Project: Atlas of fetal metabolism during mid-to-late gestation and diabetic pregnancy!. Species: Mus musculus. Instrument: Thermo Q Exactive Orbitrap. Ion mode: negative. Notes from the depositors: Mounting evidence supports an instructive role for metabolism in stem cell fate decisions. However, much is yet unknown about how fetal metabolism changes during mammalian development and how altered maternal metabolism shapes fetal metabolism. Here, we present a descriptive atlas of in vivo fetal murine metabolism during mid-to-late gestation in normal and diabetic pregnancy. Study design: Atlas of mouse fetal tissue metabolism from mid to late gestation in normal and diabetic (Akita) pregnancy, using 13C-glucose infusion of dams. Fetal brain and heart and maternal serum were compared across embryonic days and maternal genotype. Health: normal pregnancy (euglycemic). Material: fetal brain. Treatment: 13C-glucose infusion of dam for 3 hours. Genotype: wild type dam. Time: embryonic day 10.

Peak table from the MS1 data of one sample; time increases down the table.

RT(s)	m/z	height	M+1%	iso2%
92	716.522	1.3e5	-	-
95	295.227	2.8e5	-	-
95	283.219	2.7e5	-	-
95	536.503	2.5e5	-	-
95	280.197	2.4e5	-	-
95	310.311	2.4e5	-	-
95	421.225	2.4e5	-	-
95	375.311	2.3e5	-	-
95	715.608	2.1e5	-	-
95	256.191	2.0e5	-	-
95	327.163	1.9e5	-	-
95	323.168	1.8e5	-	-
95	225.185	1.7e5	-	-
95	840.537	1.6e5	-	-
95	397.225	1.6e5	-	-
95	421.154	1.5e5	-	-
95	183.010	1.5e5	-	-
95	251.201	1.5e5	-	-
95	301.238	1.5e5	-	-
95	270.207	1.5e5	-	-
95	425.256	1.4e5	-	-
95	890.556	1.4e5	-	-
95	742.537	1.3e5	-	-
95	347.280	1.2e5	-	-
95	894.583	1.2e5	-	-
95	353.215	1.1e5	-	-
95	77.477	8.3e4	-	-
98	394.280	2.8e5	-	-
98	227.294	2.8e5	-	-
98	197.154	2.8e5	-	-
98	255.258	2.7e5	-	-
98	255.197	2.7e5	-	-
98	241.180	2.4e5	-	-
98	283.294	2.2e5	-	-
98	723.594	1.9e5	-	-
98	239.128	1.5e5	-	-
98	256.346	1.5e5	-	-
98	315.254	1.3e5	-	-
98	896.599	1.1e5	-	-
98	71.067	9.6e4	-	-
101	412.188	2.9e5	-	-
101	313.238	2.4e5	-	-
101	417.321	2.3e5	-	-
101	847.587	2.3e5	-	-
101	281.141	2.2e5	-	-
101	223.028	2.0e5	-	-
101	433.151	1.9e5	-	-
101	233.154	1.8e5	-	-
101	281.218	1.6e5	-	-
101	257.212	1.6e5	-	-
101	278.125	1.6e5	-	-
101	402.330	1.2e5	-	-
101	395.244	9.4e4	-	-
104	145.049	2.6e5	-	-
104	213.149	2.3e5	-	-
104	283.300	2.2e5	-	-
104	227.128	2.1e5	-	-
104	740.521	1.9e5	-	-
104	235.170	1.5e5	-	-
104	524.298	1.5e5	-	-
104	183.138	1.4e5	-	-
104	767.526	1.3e5	-	-
104	307.275	1.2e5	-	-
104	269.175	1.2e5	-	-
104	582.339	1.1e5	-	-
106	270.116	2.7e5	-	-
106	113.059	1.6e5	-	-
106	143.088	1.5e5	-	-
106	149.023	1.3e5	-	-
106	278.371	1.3e5	-	-
106	197.117	1.0e5	-	-
109	99.044	2.3e5	-	-
109	500.277	2.0e5	-	-
109	326.233	2.0e5	-	-
109	452.277	1.8e5	-	-
109	199.133	1.8e5	-	-
109	169.086	1.7e5	-	-
109	155.070	1.6e5	-	-
109	365.245	1.4e5	-	-
109	763.559	1.4e5	-	-
109	848.595	1.2e5	-	-
109	150.947	1.2e5	-	-
109	151.039	1.2e5	-	-
109	184.133	1.1e5	-	-
109	478.292	1.0e5	-	-
109	193.086	1.0e5	-	-
109	295.082	8.9e4	-	-
112	143.070	2.4e5	-	-
112	202.053	1.9e5	-	-
112	143.060	1.8e5	-	-
112	267.114	1.6e5	-	-
112	241.107	1.1e5	-	-
112	259.155	8.8e4	-	-
112	301.165	8.6e4	-	-
112	358.186	8.3e4	-	-
112	858.520	7.3e4	-	-
115	201.112	1.9e5	-	-
115	145.122	1.4e5	-	-
115	213.112	1.4e5	-	-
115	102.055	1.1e5	-	-
115	445.113	9.8e4	-	-
115	162.018	9.3e4	-	-
115	185.111	8.5e4	-	-
115	156.102	8.2e4	-	-
115	229.108	7.8e4	-	-
115	287.149	6.4e4	-	-
118	187.133	2.6e5	-	-
118	173.117	2.4e5	-	-
118	127.075	2.4e5	-	-
118	154.086	2.3e5	-	-
118	311.076	2.1e5	-	-
118	187.096	2.0e5	-	-
118	145.086	2.0e5	-	-
118	183.102	1.7e5	-	-
118	239.091	1.2e5	-	-
118	229.144	1.0e5	-	-
118	273.134	1.0e5	-	-
118	211.097	9.0e4	-	-
118	115.002	8.9e4	-	-
118	197.081	8.8e4	-	-
118	243.123	8.7e4	-	-
121	200.128	2.7e5	-	-
121	283.118	2.7e5	-	-
121	243.160	2.6e5	-	-
121	241.144	2.5e5	-	-
121	185.081	2.1e5	-	-
121	238.127	1.8e5	-	-
121	217.107	1.6e5	-	-
121	189.112	1.5e5	-	-
121	261.134	1.3e5	-	-
121	173.081	1.2e5	-	-
121	149.059	1.2e5	-	-
121	171.065	1.1e5	-	-
121	259.118	1.1e5	-	-
121	235.121	1.1e5	-	-
121	213.076	1.0e5	-	-
121	201.076	9.6e4	-	-
121	231.123	9.6e4	-	-
121	157.049	7.7e4	-	-
121	215.128	7.5e4	-	-
121	226.108	6.2e4	-	-
124	357.061	1.6e5	-	-
124	220.064	7.5e4	-	-
124	182.954	7.1e4	-	-
127	171.011	1.1e5	-	-
127	137.023	1.0e5	-	-
127	113.023	6.4e4	-	-
127	191.102	5.5e4	-	-
130	188.092	2.2e5	15	-
130	172.990	1.6e5	-	-
130	214.987	1.5e5	-	-
130	150.055	9.5e4	-	-
130	170.100	5.6e4	-	-
130	201.123	2.9e4	-	-
133	91.021	2.7e5	-	-
133	242.006	1.2e5	-	-
133	665.300	9.0e4	-	-
133	206.021	6.0e4	-	-
133	103.075	5.9e4	-	-
133	208.028	3.2e4	-	-
136	206.139	3.7e4	-	-
136	229.071	2.6e4	-	-
139	170.996	2.3e5	-	-
139	158.081	7.7e4	-	-
139	189.029	6.4e4	-	-
139	139.006	5.6e4	-	-
139	205.107	4.5e4	-	-
139	296.082	4.2e4	-	-
139	185.044	3.4e4	-	-
142	134.046	2.2e5	17	-
142	182.991	1.1e5	-	-
142	118.039	7.4e4	-	-
142	231.134	2.9e4	-	-
145	192.060	6.9e4	-	-
145	246.961	2.7e4	-	-
145	169.024	2.3e4	-	-
148	93.033	1.1e5	-	-
148	173.034	8.4e4	-	-
148	170.081	8.2e4	-	-
148	149.026	5.8e4	-	-
148	99.007	5.0e4	-	-
148	137.939	3.6e4	-	-
148	183.065	3.6e4	-	-
148	184.934	3.0e4	-	-
148	206.008	2.8e4	-	-
148	89.041	2.5e4	-	-
148	176.045	2.3e4	-	-
151	188.985	1.8e5	-	-
151	176.037	1.3e5	-	-
151	183.029	1.0e5	-	-
151	116.927	8.8e4	-	-
151	182.955	8.3e4	-	-
151	122.966	8.2e4	-	-
151	108.020	5.0e4	-	-
151	131.033	5.0e4	-	-
151	241.082	4.6e4	-	-
151	120.020	3.8e4	-	-
151	166.110	3.2e4	-	-
151	421.167	2.0e4	-	-
155	130.930	2.1e5	-	-
155	154.997	2.0e5	-	-
155	123.901	1.6e5	-	-
155	114.935	1.5e5	-	-
155	116.933	6.6e4	-	-
155	121.098	5.9e4	-	-
155	203.833	4.7e4	-	-
155	196.866	4.7e4	-	-
155	194.867	4.3e4	-	-
155	156.995	3.8e4	-	-
155	205.831	3.7e4	-	-
155	219.087	2.5e4	-	-
158	105.935	1.5e5	-	-
158	132.928	9.6e4	-	-
158	132.866	8.4e4	-	-
158	237.091	7.8e4	-	-
158	152.034	4.3e4	-	-
158	217.071	3.3e4	-	-
158	167.053	2.6e4	-	-
158	212.834	2.3e4	-	-
158	208.934	2.1e4	-	-
161	242.982	1.9e5	-	-
161	125.034	1.5e5	-	-
161	122.017	1.2e5	-	-
161	182.938	9.6e4	-	-
161	99.044	6.0e4	-	-
161	130.013	5.3e4	-	-
161	96.008	4.7e4	-	-
161	272.018	4.2e4	-	-
161	197.022	3.5e4	-	-
161	187.107	3.0e4	-	-
161	215.046	2.9e4	-	-
161	111.044	2.7e4	-	-
161	210.080	2.4e4	-	-
161	188.055	2.1e4	-	-
161	168.029	2.0e4	-	-
161	182.945	1.9e4	-	-
164	186.112	2.7e5	10	-
164	194.012	2.5e5	11	-
164	206.046	1.4e5	-	-
164	121.995	1.3e5	-	-
164	250.036	1.2e5	-	-
164	182.896	8.2e4	-	-
164	151.050	8.2e4	-	-
164	361.045	5.5e4	-	-
164	377.141	4.7e4	-	-
164	144.065	4.2e4	-	-
164	343.063	4.0e4	-	-
164	312.010	3.8e4	-	-
164	184.932	3.7e4	-	-
164	355.097	3.3e4	-	-
164	220.146	2.8e4	-	-
164	266.010	2.1e4	-	-
164	76.030	2.1e4	-	-
167	182.935	1.2e5	-	-
167	182.988	1.0e5	-	-
167	115.002	7.7e4	-	-
167	188.938	5.3e4	-	-
167	232.118	4.1e4	-	-
167	220.935	3.7e4	-	-
167	166.029	3.5e4	-	-
167	102.037	2.8e4	-	-
167	112.039	2.4e4	-	-
167	358.064	2.1e4	-	-
167	416.947	1.9e4	-	-
167	75.044	1.5e4	-	-
170	138.055	2.0e5	-	-
170	121.053	4.3e4	-	-
170	137.034	4.3e4	-	-
170	166.013	4.1e4	-	-
170	120.922	3.4e4	-	-
170	161.081	3.1e4	-	-
170	138.986	2.4e4	-	-
170	221.102	1.6e4	-	-
170	195.042	1.3e4	-	-
173	147.065	4.6e4	-	-
173	184.987	3.7e4	-	-
173	166.076	3.6e4	-	-
173	151.006	3.2e4	-	-
173	230.139	2.9e4	-	-
173	188.001	2.3e4	-	-
173	113.034	2.1e4	-	-
173	230.985	2.0e4	-	-
173	392.031	1.7e4	-	-
173	283.315	1.7e4	-	-
173	168.998	1.4e4	-	-
177	199.060	1.1e5	-	-
177	155.070	9.2e4	-	-
177	136.014	8.3e4	-	-
177	153.980	4.8e4	-	-
177	154.062	4.8e4	-	-
177	160.097	4.2e4	-	-
177	177.022	3.9e4	-	-
177	292.140	3.4e4	-	-
177	166.956	3.4e4	-	-
177	127.039	2.9e4	-	-
177	213.011	2.4e4	-	-
177	89.050	2.2e4	-	-
177	138.940	2.2e4	-	-
177	297.916	1.6e4	-	-
177	206.949	1.6e4	-	-
177	80.010	1.4e4	-	-
177	294.146	1.4e4	-	-
177	201.087	1.3e4	-	-
180	119.070	3.8e4	-	-
180	290.029	3.3e4	-	-
180	217.118	3.1e4	-	-
180	162.030	2.9e4	-	-
180	211.037	2.6e4	-	-
180	169.016	2.5e4	-	-
180	174.954	2.3e4	-	-
180	281.088	2.0e4	-	-
180	243.134	1.8e4	-	-
180	129.999	1.5e4	-	-
180	232.146	1.5e4	-	-
180	143.011	1.4e4	-	-
183	133.990	2.3e5	-	-
183	227.066	1.2e5	-	-
183	182.955	8.1e4	-	-
183	219.000	7.6e4	-	-
183	290.062	4.5e4	-	-
183	198.040	3.6e4	-	-
183	228.070	3.2e4	-	-
183	263.043	2.9e4	-	-
183	204.912	2.6e4	-	-
183	320.895	1.9e4	-	-
183	255.088	1.8e4	-	-
183	260.129	1.6e4	-	-
183	203.055	1.6e4	-	-
183	261.054	1.5e4	-	-
183	242.175	1.3e4	-	-
183	280.902	1.2e4	-	-
186	217.003	2.3e5	-	-
186	136.998	2.2e5	-	-
186	192.032	4.7e4	-	-
186	182.929	4.0e4	-	-
186	168.065	3.9e4	-	-
186	158.045	3.8e4	-	-
186	93.016	2.9e4	-	-
186	186.149	2.8e4	-	-
186	105.054	2.1e4	-	-
186	162.022	1.9e4	-	-
186	390.968	1.9e4	-	-
186	100.039	1.3e4	-	-
189	121.062	1.6e5	-	-
189	138.018	1.4e5	-	-
189	184.967	6.1e4	-	-
189	298.913	5.8e4	-	-
189	184.893	3.7e4	-	-
189	197.962	3.2e4	-	-
189	252.087	2.6e4	-	-
189	182.981	1.7e4	-	-
189	213.185	1.0e4	-	-
192	120.994	1.4e5	-	-
192	204.065	6.0e4	-	-
192	103.066	2.7e4	-	-
192	140.977	2.4e4	-	-
192	315.134	2.2e4	-	-
192	103.042	1.6e4	-	-
192	491.990	1.1e4	-	-
196	154.013	8.0e4	-	-
196	446.177	5.9e4	36	20
196	207.065	4.1e4	-	-
196	218.112	3.3e4	-	-
196	134.960	1.1e4	-	-
199	223.075	4.3e4	-	-
199	184.951	2.7e4	-	-
199	410.041	1.8e4	-	-
199	114.029	1.4e4	-	-
199	224.067	1.4e4	-	-
202	142.997	5.7e4	-	-
202	262.067	5.6e4	-	-
202	456.234	3.9e4	-	-
202	177.076	3.7e4	-	-
202	136.990	3.6e4	-	-
202	182.045	3.1e4	-	-
202	215.067	2.3e4	-	-
202	166.022	1.9e4	-	-
202	470.045	1.5e4	-	-
206	240.085	2.2e5	10	-
206	392.068	2.1e5	16	6
206	163.017	6.6e4	-	-
206	179.034	5.9e4	-	-
206	163.070	5.5e4	-	-
206	139.014	5.4e4	-	-
206	146.081	3.9e4	-	-
206	218.015	3.7e4	-	-
206	436.113	3.7e4	-	-
206	218.185	2.7e4	-	-
206	346.049	1.5e4	-	-
206	704.391	1.4e4	-	-
206	422.035	1.4e4	-	-
206	478.031	1.3e4	-	-
206	262.144	1.2e4	-	-
206	344.146	1.2e4	-	-
206	239.016	1.1e4	-	-
206	261.149	1.1e4	-	-
209	132.011	8.8e4	-	-
209	218.114	4.6e4	-	-
209	254.079	4.0e4	-	-
209	218.093	4.0e4	-	-
